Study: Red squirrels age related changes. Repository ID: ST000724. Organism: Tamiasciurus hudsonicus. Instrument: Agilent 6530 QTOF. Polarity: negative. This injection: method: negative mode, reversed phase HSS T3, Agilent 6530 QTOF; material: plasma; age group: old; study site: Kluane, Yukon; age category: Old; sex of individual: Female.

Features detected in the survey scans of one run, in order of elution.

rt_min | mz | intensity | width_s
0.54 | 959.817 | 1.2e3 | 2
0.54 | 915.839 | 1.2e3 | 2
0.55 | 793.361 | 6.7e3 | 2
0.55 | 698.870 | 6.6e3 | 2
0.55 | 827.355 | 6.2e3 | 2
0.55 | 759.369 | 6.1e3 | 3
0.55 | 895.343 | 6.0e3 | 3
0.55 | 929.337 | 5.9e3 | 2
0.55 | 725.374 | 4.8e3 | 2
0.55 | 869.338 | 3.8e3 | 2
0.55 | 801.351 | 3.6e3 | 2
0.55 | 767.863 | 3.0e3 | 2
0.55 | 691.380 | 2.6e3 | 2
0.55 | 810.949 | 1.7e3 | 2
0.55 | 911.851 | 1.5e3 | 2
0.56 | 264.934 | 5.7e3 | 3
0.56 | 552.859 | 2.1e3 | 2
0.57 | 648.853 | 7.6e3 | 2
0.58 | 480.794 | 7.5e3 | 2
0.58 | 172.941 | 5.2e3 | 2
0.58 | 300.886 | 3.9e3 | 2
0.58 | 312.867 | 3.4e3 | 2
0.58 | 232.898 | 3.2e3 | 2
0.58 | 472.763 | 7.0e3 | 2
0.58 | 530.721 | 6.7e3 | 2
0.58 | 162.912 | 5.9e3 | 3
0.58 | 474.761 | 5.1e3 | 2
0.58 | 532.719 | 4.7e3 | 2
0.58 | 528.722 | 3.0e3 | 2
0.58 | 304.833 | 2.5e3 | 2
0.59 | 462.735 | 7.1e3 | 2
0.59 | 404.776 | 6.9e3 | 2
0.59 | 580.650 | 6.6e3 | 2
0.59 | 588.679 | 6.5e3 | 2
0.59 | 348.814 | 5.7e3 | 2
0.59 | 464.732 | 5.5e3 | 2
0.59 | 520.693 | 5.4e3 | 2
0.59 | 222.868 | 5.1e3 | 4
0.59 | 406.772 | 4.2e3 | 2
0.59 | 294.804 | 4.1e3 | 2
0.59 | 402.778 | 3.9e3 | 2
0.59 | 460.735 | 3.9e3 | 2
0.59 | 362.792 | 2.1e3 | 2
0.60 | 338.786 | 7.0e3 | 3
0.60 | 334.791 | 6.7e3 | 3
0.60 | 454.703 | 6.6e3 | 2
0.60 | 452.706 | 6.6e3 | 3
0.60 | 394.748 | 6.0e3 | 3
0.60 | 570.621 | 5.9e3 | 2
0.60 | 512.661 | 4.6e3 | 2
0.60 | 173.103 | 1.5e3 | 3
0.61 | 96.922 | 7.8e3 | 4
0.61 | 104.035 | 5.1e3 | 2
0.61 | 59.014 | 4.7e3 | 3
0.61 | 71.014 | 3.6e3 | 3
0.61 | 107.035 | 2.9e3 | 3
0.61 | 124.008 | 1.4e3 | 3
0.62 | 284.777 | 7.1e3 | 4
0.62 | 382.723 | 6.4e3 | 3
0.62 | 460.649 | 5.7e3 | 3
0.62 | 318.940 | 5.0e3 | 3
0.62 | 494.813 | 4.4e3 | 3
0.62 | 286.773 | 4.2e3 | 3
0.62 | 580.561 | 4.0e3 | 3
0.62 | 402.692 | 3.8e3 | 3
0.62 | 344.732 | 3.6e3 | 3
0.62 | 205.018 | 3.5e3 | 3
0.63 | 212.020 | 2.4e3 | 4
0.63 | 258.984 | 5.9e3 | 4
0.63 | 108.902 | 3.1e3 | 5
0.63 | 226.817 | 2.8e3 | 3
0.63 | 110.900 | 2.3e3 | 5
0.64 | 129.020 | 7.5e3 | 6
0.64 | 148.061 | 2.8e3 | 5
0.64 | 103.004 | 1.8e3 | 14
0.64 | 257.059 | 1.8e3 | 5
0.65 | 88.989 | 5.3e3 | 4
0.67 | 166.039 | 4.8e3 | 4
0.67 | 88.041 | 3.6e3 | 3
0.67 | 99.009 | 2.6e3 | 6
0.67 | 75.010 | 1.8e3 | 5
0.67 | 497.998 | 1.3e3 | 4
0.68 | 131.002 | 2.5e3 | 2
0.68 | 791.186 | 2.1e3 | 2
0.68 | 997.156 | 1.8e3 | 2
0.68 | 999.152 | 1.6e3 | 2
0.68 | 199.036 | 7.4e3 | 3
0.68 | 177.039 | 7.3e3 | 3
0.68 | 160.842 | 6.8e3 | 18
0.68 | 162.839 | 6.6e3 | 19
0.68 | 115.004 | 6.2e3 | 3
0.68 | 509.126 | 5.5e3 | 3
0.68 | 359.075 | 5.4e3 | 3
0.68 | 265.056 | 4.7e3 | 3
0.68 | 345.994 | 4.3e3 | 4
0.68 | 125.017 | 3.6e3 | 3
0.68 | 713.008 | 3.5e3 | 3
0.68 | 169.008 | 3.5e3 | 3
0.68 | 192.056 | 3.4e3 | 3
0.68 | 792.196 | 2.7e3 | 2
0.68 | 214.067 | 2.7e3 | 3
0.68 | 155.010 | 2.7e3 | 5
0.68 | 334.102 | 2.6e3 | 3
0.68 | 201.042 | 2.5e3 | 4
0.68 | 197.023 | 2.0e3 | 7
0.68 | 187.104 | 2.0e3 | 3
0.68 | 658.050 | 2.0e3 | 3
0.68 | 613.060 | 1.9e3 | 4
0.68 | 324.089 | 1.7e3 | 5
0.68 | 208.053 | 1.3e3 | 3
0.68 | 237.060 | 1.2e3 | 4
0.69 | 160.061 | 5.8e3 | 4
0.69 | 190.973 | 4.2e3 | 3
0.69 | 164.975 | 3.4e3 | 4
0.69 | 403.952 | 3.2e3 | 5
0.69 | 671.170 | 2.2e3 | 4
0.69 | 772.963 | 2.1e3 | 4
0.69 | 205.068 | 2.1e3 | 6
0.69 | 182.066 | 2.0e3 | 4
0.69 | 461.912 | 1.7e3 | 4
0.69 | 244.066 | 1.4e3 | 5
0.69 | 716.013 | 1.2e3 | 4
0.69 | 345.002 | 1.2e3 | 4
0.69 | 293.063 | 1.2e3 | 3
0.70 | 201.801 | 5.1e3 | 7
0.70 | 267.070 | 4.1e3 | 4
0.70 | 401.955 | 3.2e3 | 4
0.70 | 127.040 | 2.8e3 | 5
0.70 | 220.938 | 2.6e3 | 4
0.70 | 222.934 | 1.7e3 | 4
0.70 | 729.127 | 1.5e3 | 3
0.70 | 429.125 | 1.2e3 | 3
0.70 | 459.915 | 1.2e3 | 5
0.71 | 268.801 | 7.8e3 | 6
0.71 | 140.996 | 5.7e3 | 4
0.71 | 116.071 | 5.4e3 | 10
0.71 | 188.057 | 3.1e3 | 2
0.71 | 957.969 | 3.1e3 | 5
0.71 | 260.988 | 2.6e3 | 3
0.71 | 310.101 | 2.6e3 | 4
0.71 | 286.924 | 2.6e3 | 2
0.71 | 193.815 | 2.5e3 | 5
0.71 | 567.074 | 2.4e3 | 4
0.71 | 328.757 | 2.2e3 | 5
0.71 | 142.994 | 2.0e3 | 7
0.71 | 313.029 | 1.8e3 | 3
0.71 | 57.036 | 1.8e3 | 3
0.71 | 418.072 | 1.5e3 | 5
0.71 | 284.774 | 1.4e3 | 5
0.71 | 324.763 | 1.2e3 | 5
0.71 | 569.065 | 1.2e3 | 2
0.72 | 134.012 | 6.3e3 | 2
0.72 | 288.119 | 6.2e3 | 4
0.72 | 204.974 | 6.0e3 | 3
0.72 | 270.797 | 5.6e3 | 6
0.72 | 146.965 | 5.4e3 | 3
0.72 | 282.915 | 5.3e3 | 3
0.72 | 116.034 | 4.1e3 | 3
0.72 | 126.905 | 3.4e3 | 3
0.72 | 284.912 | 3.4e3 | 3
0.72 | 349.087 | 3.1e3 | 2
0.72 | 202.926 | 3.0e3 | 4
0.72 | 340.872 | 2.8e3 | 3
0.72 | 342.870 | 2.7e3 | 3
0.72 | 982.990 | 2.5e3 | 4
0.72 | 116.000 | 2.2e3 | 4
0.72 | 204.922 | 2.0e3 | 3
0.72 | 400.829 | 1.9e3 | 3
0.72 | 368.059 | 1.6e3 | 4
0.72 | 260.884 | 1.5e3 | 7
0.72 | 330.755 | 1.2e3 | 3
0.72 | 280.894 | 1.2e3 | 3
0.72 | 62.992 | 1.2e3 | 5
0.73 | 174.040 | 5.0e3 | 4
0.73 | 174.084 | 2.8e3 | 4
0.73 | 158.045 | 2.4e3 | 4
0.73 | 370.975 | 2.2e3 | 3
0.73 | 197.019 | 2.0e3 | 4
0.73 | 301.019 | 1.7e3 | 8
0.73 | 322.996 | 1.7e3 | 4
0.73 | 388.103 | 1.5e3 | 6
0.73 | 262.879 | 1.4e3 | 7
0.73 | 398.833 | 1.3e3 | 3
0.73 | 381.006 | 1.7e3 | 2
0.73 | 264.964 | 1.3e3 | 5
0.74 | 270.959 | 7.5e3 | 4
0.74 | 250.971 | 4.8e3 | 2
0.74 | 328.917 | 3.2e3 | 3
0.74 | 330.915 | 2.2e3 | 3
0.74 | 386.875 | 1.3e3 | 3
0.75 | 286.932 | 2.8e3 | 7
0.75 | 111.009 | 2.3e3 | 4
0.75 | 332.950 | 1.8e3 | 3
0.75 | 98.950 | 1.8e3 | 4
0.75 | 388.877 | 1.3e3 | 4
0.76 | 310.969 | 2.1e3 | 4
0.76 | 212.875 | 1.7e3 | 7
0.76 | 212.998 | 1.3e3 | 8
0.76 | 266.981 | 1.3e3 | 6
0.77 | 260.021 | 2.6e3 | 6
